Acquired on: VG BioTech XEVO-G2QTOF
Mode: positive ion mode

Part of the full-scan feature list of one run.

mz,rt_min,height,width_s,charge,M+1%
527.192,5.19,3.8e2,1,-,-
169.979,5.19,3.1e2,3,-,-
463.173,5.19,4.1e2,3,-,-
493.180,5.19,3.1e2,1,-,-
821.297,5.19,3.6e2,1,-,-
663.111,5.19,5.9e2,4,-,-
511.181,5.20,5.4e2,2,1,31
128.951,5.23,3.4e2,2,-,-
723.348,5.23,5.2e2,1,-,-
611.182,5.24,3.9e2,1,-,-
764.263,5.24,4.3e2,3,-,-
511.186,5.24,7.5e2,2,-,-
130.966,5.25,3.3e2,3,-,-
112.019,5.26,3.9e2,1,-,-
663.115,5.26,3.5e2,3,-,-
763.285,5.26,6.7e2,1,-,-
128.951,5.27,4.4e2,2,-,-
110.020,5.27,4.8e2,3,-,-
820.304,5.27,4.3e2,1,-,-
611.177,5.28,3.6e2,1,-,-
820.278,5.28,7.1e2,1,1,30
597.203,5.28,6.4e2,3,1,20
820.291,5.29,6.0e2,1,-,-
465.202,5.29,7.5e2,1,-,-
483.198,5.29,7.4e2,1,1,35
594.162,5.30,3.5e2,1,-,-
611.164,5.30,3.5e2,1,-,-
820.280,5.30,5.3e2,1,-,-
484.211,5.30,3.5e2,1,-,-
1137.395,5.31,4.6e2,1,1,70
529.206,5.31,4.5e2,2,-,-
819.266,5.31,4.3e2,1,-,-
475.175,5.31,3.8e2,1,1,27
594.169,5.31,5.1e2,1,-,-
484.198,5.31,4.7e2,1,-,-
466.196,5.32,5.2e2,1,-,-
630.273,5.32,3.8e2,1,1,35
1139.357,5.32,3.5e2,3,-,-
239.164,5.32,4.5e2,1,-,-
466.207,5.32,3.2e2,1,-,-
1138.335,5.32,6.8e2,1,-,-
467.179,5.32,3.7e2,0,-,-
221.150,5.32,3.3e2,3,-,-
529.215,5.32,5.0e2,2,-,-
611.186,5.32,4.5e2,1,-,-
761.261,5.33,5.1e2,2,-,-
466.188,5.33,3.0e2,3,-,-
529.204,5.33,6.3e2,1,-,-
747.140,5.33,4.3e2,3,-,-
761.278,5.33,4.1e2,1,1,42
239.167,5.34,5.1e2,1,-,-
573.145,5.34,3.4e2,3,-,-
510.191,5.34,3.2e2,2,-,-
453.263,5.35,3.1e2,1,-,-
153.127,5.35,2.8e2,1,-,-
818.270,5.35,2.9e2,0,-,-
509.172,5.35,5.4e2,1,-,-
484.210,5.35,4.6e2,1,-,-
593.133,5.35,6.8e2,1,-,-
611.184,5.35,3.8e2,1,-,-
749.122,5.35,2.8e2,1,-,-
630.273,5.35,4.2e2,1,-,-
453.271,5.35,3.7e2,1,-,-
737.340,5.36,3.4e2,1,-,-
747.151,5.36,4.0e2,2,1,33
610.184,5.36,7.1e2,1,-,-
513.205,5.36,3.6e2,3,-,-
553.254,5.36,3.7e2,1,-,-
465.185,5.36,7.8e2,1,1,32
512.208,5.36,6.1e2,1,-,-
167.143,5.37,3.5e2,2,-,-
527.192,5.37,2.8e2,1,-,-
483.195,5.38,6.1e2,1,1,31
112.018,5.38,5.1e2,2,-,-
185.153,5.39,4.6e2,2,1,23
483.218,5.39,3.0e2,1,-,-
512.200,5.39,2.9e2,1,-,-
169.977,5.40,4.0e2,1,-,-
167.145,5.40,2.9e2,1,-,-
649.407,5.40,4.7e2,2,-,-
648.427,5.41,5.8e2,1,-,-
110.020,5.42,4.9e2,3,-,-
466.267,5.43,5.1e2,1,-,-
130.965,5.43,3.3e2,2,-,-
591.142,5.44,5.8e2,0,-,-
639.189,5.44,4.3e2,1,-,-
481.219,5.44,3.1e2,1,-,-
155.106,5.44,3.6e2,5,-,-
591.175,5.44,3.2e2,1,-,-
487.202,5.45,6.1e2,1,-,-
579.183,5.45,3.1e2,1,-,-
639.176,5.45,6.0e2,1,-,-
295.102,5.45,4.3e2,1,-,-
366.031,5.45,2.9e2,1,-,-
591.152,5.46,3.9e2,1,-,-
366.024,5.46,3.3e2,1,-,-
494.293,5.46,4.0e2,2,1,24
137.133,5.46,3.5e2,3,-,-
608.160,5.47,3.2e2,2,-,-
185.154,5.47,3.8e2,2,-,-
607.147,5.47,7.8e2,1,-,-
510.198,5.48,3.4e2,0,-,-
130.965,5.48,3.2e2,3,-,-
565.192,5.49,3.2e2,2,-,-
186.957,5.49,3.5e2,2,-,-
112.018,5.49,5.6e2,1,-,-
169.977,5.49,4.2e2,1,-,-
90.507,5.50,3.2e2,1,-,-
128.950,5.50,3.1e2,6,-,-
593.167,5.50,7.4e2,2,-,-
565.205,5.52,4.5e2,1,-,-
163.038,5.53,2.8e2,1,-,-
525.271,5.53,3.8e2,1,-,-
547.207,5.53,4.0e2,1,-,-
1250.317,5.53,3.3e2,1,1,61
1152.318,5.54,3.4e2,1,-,-
1249.320,5.54,7.4e2,0,-,-
568.211,5.54,4.3e2,2,-,-
1169.376,5.55,4.1e2,1,-,-
1249.295,5.55,6.1e2,1,-,-
1153.342,5.55,4.6e2,2,-,-
621.204,5.55,2.9e2,2,-,-
525.258,5.55,3.0e2,0,-,-
1152.342,5.56,7.0e2,2,-,-
627.150,5.56,6.8e2,1,-,-
667.173,5.56,3.1e2,1,-,-
510.186,5.56,6.1e2,2,-,-
546.178,5.56,2.8e2,1,-,-
1152.313,5.56,4.8e2,1,-,-
761.124,5.56,3.1e2,2,-,-
1249.307,5.56,6.5e2,2,-,-
568.221,5.56,5.2e2,3,1,28
499.201,5.57,4.9e2,1,-,-
1152.376,5.57,3.9e2,1,-,-
1169.340,5.57,3.9e2,2,-,-
1250.311,5.57,3.7e2,2,1,40
510.183,5.57,5.5e2,1,-,-
765.111,5.57,2.8e2,1,-,-
761.140,5.57,2.9e2,1,-,-
1151.325,5.58,6.3e2,0,-,-
763.133,5.59,5.8e2,2,-,-
565.211,5.59,2.9e2,1,-,-
509.188,5.59,6.3e2,2,-,-
465.196,5.60,5.3e2,2,-,-
666.177,5.61,3.3e2,1,-,-
499.203,5.61,3.6e2,1,-,-
511.213,5.61,3.0e2,1,-,-
465.189,5.62,4.9e2,1,-,-
545.207,5.62,4.8e2,1,-,-
608.170,5.62,2.9e2,1,-,-
186.956,5.63,3.3e2,2,-,-
608.149,5.63,4.8e2,1,-,-
169.975,5.64,3.4e2,3,-,-
157.121,5.64,3.0e2,1,-,-
130.965,5.64,3.7e2,1,-,-
169.978,5.65,3.1e2,1,-,-
512.200,5.66,4.6e2,1,1,23
509.187,5.66,3.9e2,1,-,-
112.018,5.66,6.2e2,7,-,-
511.208,5.66,7.3e2,1,1,38
130.967,5.66,3.7e2,1,-,-
528.213,5.67,3.6e2,2,-,-
607.156,5.68,3.4e2,1,-,-
153.127,5.68,2.9e2,2,-,-
528.213,5.69,3.4e2,1,-,-
636.343,5.69,2.9e2,1,-,-
130.965,5.69,4.9e2,3,-,-
169.975,5.70,4.0e2,2,-,-
528.181,5.70,3.4e2,1,-,-
512.200,5.70,7.8e2,2,-,-
491.173,5.70,6.8e2,2,-,-
528.203,5.70,4.3e2,1,-,-
595.176,5.70,3.4e2,1,-,-
139.115,5.70,3.1e2,4,-,-
567.155,5.71,3.7e2,3,1,46
183.137,5.71,2.9e2,1,-,-
493.183,5.71,6.3e2,3,-,-
637.319,5.71,3.8e2,1,-,-
567.165,5.71,3.0e2,4,-,-
510.180,5.72,5.9e2,2,-,-
325.095,5.72,3.9e2,2,-,-
139.111,5.74,3.4e2,3,-,-
530.223,5.75,2.9e2,1,-,-
503.211,5.75,4.8e2,3,-,-
690.211,5.76,3.1e2,1,-,-
511.186,5.76,4.0e2,1,-,-
527.196,5.77,3.1e2,1,-,-
597.219,5.77,5.2e2,1,-,-
128.950,5.79,3.7e2,2,-,-
169.977,5.79,4.7e2,3,-,-
599.205,5.79,6.4e2,1,-,-
110.020,5.80,5.5e2,2,-,-
239.164,5.80,2.8e2,1,-,-
599.196,5.80,3.8e2,2,-,-
579.184,5.81,2.9e2,1,-,-
184.985,5.81,3.3e2,1,-,-
186.957,5.81,3.3e2,3,-,-
169.979,5.83,3.5e2,1,-,-
169.976,5.83,3.3e2,1,-,-
597.221,5.84,5.1e2,1,-,-
